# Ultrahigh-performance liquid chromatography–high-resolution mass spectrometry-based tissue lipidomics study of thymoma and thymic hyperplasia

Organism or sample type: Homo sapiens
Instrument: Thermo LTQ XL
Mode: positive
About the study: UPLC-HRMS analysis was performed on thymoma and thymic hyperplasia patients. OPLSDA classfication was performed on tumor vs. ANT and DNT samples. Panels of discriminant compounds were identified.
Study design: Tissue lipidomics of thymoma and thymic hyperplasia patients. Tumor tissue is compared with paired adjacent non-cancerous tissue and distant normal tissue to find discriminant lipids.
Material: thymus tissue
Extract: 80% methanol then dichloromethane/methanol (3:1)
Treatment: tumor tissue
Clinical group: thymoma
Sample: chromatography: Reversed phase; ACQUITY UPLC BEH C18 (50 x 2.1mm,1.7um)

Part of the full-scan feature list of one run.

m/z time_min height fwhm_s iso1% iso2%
812.692 9.69 1.4e4 6 - -
813.588 9.71 1.7e4 14 - -
172.685 9.71 1.5e4 12 - -
728.602 9.72 3.0e4 14 55 -
172.797 9.72 1.7e4 9 - -
846.633 9.72 1.4e4 13 - -
750.601 9.73 6.2e4 17 63 -
196.796 9.73 4.2e4 7 - -
795.588 9.73 3.4e4 10 - -
577.497 9.73 1.4e4 31 - -
788.645 9.75 1.9e4 9 - -
577.479 9.75 1.8e4 6 - -
884.518 9.75 1.6e4 22 - -
794.724 9.76 2.0e4 8 - -
758.605 9.78 4.3e4 18 40 -
821.620 9.78 4.2e4 20 - -
170.680 9.78 2.9e4 4 - -
627.505 9.78 2.9e4 11 - -
768.683 9.78 2.3e4 15 - -
768.439 9.78 2.2e4 19 51 -
770.528 9.78 1.8e4 20 - -
198.686 9.78 1.8e4 8 - -
680.478 9.78 1.5e4 22 - -
503.500 9.78 1.5e4 19 - -
104.070 9.78 1.5e4 26 - -
768.472 9.79 3.7e4 16 42 -
768.652 9.79 2.6e4 14 - -
192.391 9.79 1.5e4 17 - -
192.141 9.81 3.0e4 20 - -
820.617 9.82 9.5e4 19 - -
764.616 9.82 2.8e4 22 - -
820.581 9.82 1.9e4 29 - -
170.792 9.84 5.9e4 9 - -
196.794 9.84 4.0e4 8 - -
718.578 9.84 2.4e4 4 - -
768.855 9.84 1.4e4 11 - -
768.494 9.85 6.3e4 4 - -
768.607 9.85 5.9e4 19 54 -
768.480 9.85 4.3e4 17 51 -
790.531 9.85 2.1e4 22 - -
768.585 9.87 1.4e5 19 47 -
768.519 9.87 1.1e5 16 48 -
170.681 9.87 6.4e4 6 - -
768.626 9.87 3.8e4 16 - -
768.453 9.87 2.9e4 13 58 -
768.429 9.87 1.9e4 15 - -
768.374 9.87 1.5e4 14 - -
768.599 9.88 6.5e4 15 49 -
768.445 9.88 3.1e4 12 50 -
776.616 9.90 2.9e4 10 - -
809.585 9.90 1.9e4 15 - -
774.617 9.90 1.9e4 7 - -
590.560 9.91 5.8e4 23 - -
888.643 9.91 3.6e4 27 48 -
728.558 9.91 2.1e4 11 52 -
768.485 9.93 3.2e4 5 - -
196.795 9.93 3.0e4 5 - -
848.648 9.93 2.7e4 13 77 -
733.620 9.94 6.0e4 13 46 11
769.522 9.94 4.1e4 7 - -
744.524 9.94 2.6e4 7 - -
745.585 9.94 2.4e4 6 - -
627.516 9.94 2.2e4 12 - -
882.603 9.96 7.1e4 14 52 12
826.628 9.96 3.9e4 13 63 -
591.563 9.96 2.4e4 20 - -
797.641 9.96 2.0e4 10 - -
769.509 9.96 1.8e4 5 - -
566.550 9.96 1.7e4 13 - -
635.617 9.97 1.5e4 12 - -
862.628 9.99 4.4e4 13 69 18
311.013 9.99 2.0e4 21 - -
770.601 10.00 8.6e4 11 41 12
754.574 10.00 4.1e4 8 55 -
530.322 10.00 2.0e4 11 - -
744.518 10.00 2.0e4 21 - -
872.648 10.00 1.7e4 10 - -
102.127 10.02 1.2e5 16 - -
786.576 10.02 3.7e4 5 - -
627.498 10.02 2.4e4 9 - -
609.602 10.02 2.2e4 11 - -
174.160 10.02 2.0e4 21 - -
552.533 10.05 5.6e4 12 - -
603.509 10.05 2.0e4 14 - -
822.651 10.06 1.9e4 8 - -
196.793 10.08 3.1e4 3 - -
627.504 10.08 1.5e4 8 - -
794.605 10.09 1.4e5 14 - -
812.806 10.11 3.3e4 20 - -
812.895 10.11 2.5e4 10 - -
812.333 10.11 2.5e4 18 - -
812.715 10.12 6.6e4 18 60 -
812.509 10.12 5.7e4 21 51 -
814.596 10.12 4.5e4 6 - -
838.668 10.12 1.7e4 21 - -
812.534 10.14 7.9e4 16 64 -
813.688 10.14 7.5e4 14 27 -
196.800 10.14 3.8e4 5 - -
770.551 10.14 3.0e4 12 - -
273.493 10.14 2.6e4 21 - -
811.611 10.14 2.3e4 11 - -
812.940 10.14 2.0e4 5 - -
198.675 10.14 1.8e4 6 - -
744.583 10.15 1.0e5 17 50 -
812.499 10.15 6.9e4 18 42 -
812.728 10.15 6.2e4 19 56 16
795.608 10.15 6.0e4 13 - -
812.480 10.15 5.0e4 21 - -
812.444 10.15 4.0e4 15 79 -
813.499 10.15 3.7e4 8 - -
813.747 10.15 2.7e4 19 - -
812.866 10.15 2.2e4 18 58 -
627.511 10.15 2.0e4 10 - -
823.603 10.15 1.5e4 13 110 -
203.156 10.17 6.3e4 22 19 -
834.593 10.17 4.6e4 16 50 -
196.796 10.17 4.4e4 14 - -
812.956 10.17 2.6e4 9 75 -
812.284 10.17 2.6e4 16 120 -
198.677 10.17 2.5e4 6 - -
812.202 10.17 1.8e4 11 - -
838.591 10.17 1.8e4 18 51 -
928.581 10.17 1.7e4 14 - -
812.227 10.17 1.6e4 14 60 -
812.166 10.17 1.6e4 7 - -
813.860 10.17 1.5e4 12 67 -
813.284 10.17 1.5e4 17 140 -
813.295 10.17 1.5e4 9 - -
629.514 10.17 1.4e4 9 - -
203.282 10.18 3.1e4 15 - -
180.584 10.18 2.5e4 12 - -
812.306 10.18 2.2e4 16 145 -
812.271 10.18 2.1e4 16 150 -
813.814 10.18 2.0e4 15 58 -
553.537 10.18 2.0e4 15 - -
794.703 10.18 1.9e4 15 - -
603.496 10.18 1.9e4 19 - -
812.219 10.18 1.9e4 20 62 -
813.009 10.18 1.8e4 12 - -
813.023 10.18 1.7e4 13 83 -
965.881 10.18 1.6e4 22 - -
812.151 10.18 1.5e4 10 - -
812.376 10.20 2.7e4 18 91 -
816.640 10.20 2.3e4 9 - -
812.920 10.20 2.1e4 11 58 -
812.318 10.20 2.0e4 14 117 -
812.236 10.20 2.0e4 9 50 -
812.973 10.20 1.8e4 11 - -
604.516 10.20 1.7e4 4 - -
772.574 10.21 5.1e4 15 - -
813.702 10.21 3.7e4 22 - -
203.407 10.21 2.7e4 22 - -
180.472 10.21 2.7e4 10 - -
812.341 10.21 2.3e4 15 - -
429.282 10.21 1.8e4 25 - -
813.964 10.21 1.7e4 15 78 -
813.899 10.21 1.6e4 12 - -
811.621 10.21 1.5e4 12 104 -
812.489 10.23 4.9e4 19 43 -
812.454 10.23 3.8e4 19 88 -
812.402 10.23 3.7e4 9 47 -
813.757 10.23 2.5e4 18 - -
812.359 10.23 2.4e4 16 61 -
813.803 10.23 2.0e4 13 63 -
814.978 10.23 1.9e4 13 51 -
812.257 10.23 1.8e4 20 68 -
812.096 10.23 1.4e4 14 - -
812.472 10.24 5.2e4 17 40 -
744.588 10.24 4.9e4 4 71 23
812.772 10.24 3.6e4 17 64 -
745.617 10.24 2.6e4 13 - -
812.292 10.24 2.2e4 16 154 -
812.245 10.24 1.9e4 16 62 -
812.262 10.24 1.8e4 7 69 -
813.456 10.24 1.7e4 17 130 -
814.834 10.24 1.6e4 15 - -
812.986 10.24 1.5e4 8 141 -
812.689 10.26 1.5e5 13 44 20
812.543 10.26 1.2e5 18 63 -
813.559 10.26 5.4e4 12 - -
744.602 10.26 3.4e4 10 55 -
744.493 10.26 3.2e4 7 44 -
744.614 10.26 2.9e4 10 - -
813.526 10.26 2.4e4 10 - -
744.501 10.26 2.2e4 13 64 -
813.057 10.26 1.6e4 7 105 -
817.627 10.26 1.4e4 18 - -
812.172 10.26 1.4e4 17 - -
744.513 10.27 5.2e4 9 45 -
812.386 10.27 3.1e4 20 55 -
812.858 10.27 3.1e4 10 55 -
744.624 10.27 3.0e4 12 - -
812.908 10.27 2.5e4 7 49 -
815.315 10.27 1.9e4 18 - -
618.165 10.27 1.6e4 25 - -
812.702 10.29 7.0e4 20 - -
812.744 10.29 4.2e4 7 - -
198.680 10.29 2.7e4 17 - -
812.368 10.29 2.6e4 20 69 -
814.709 10.29 1.6e4 20 - -
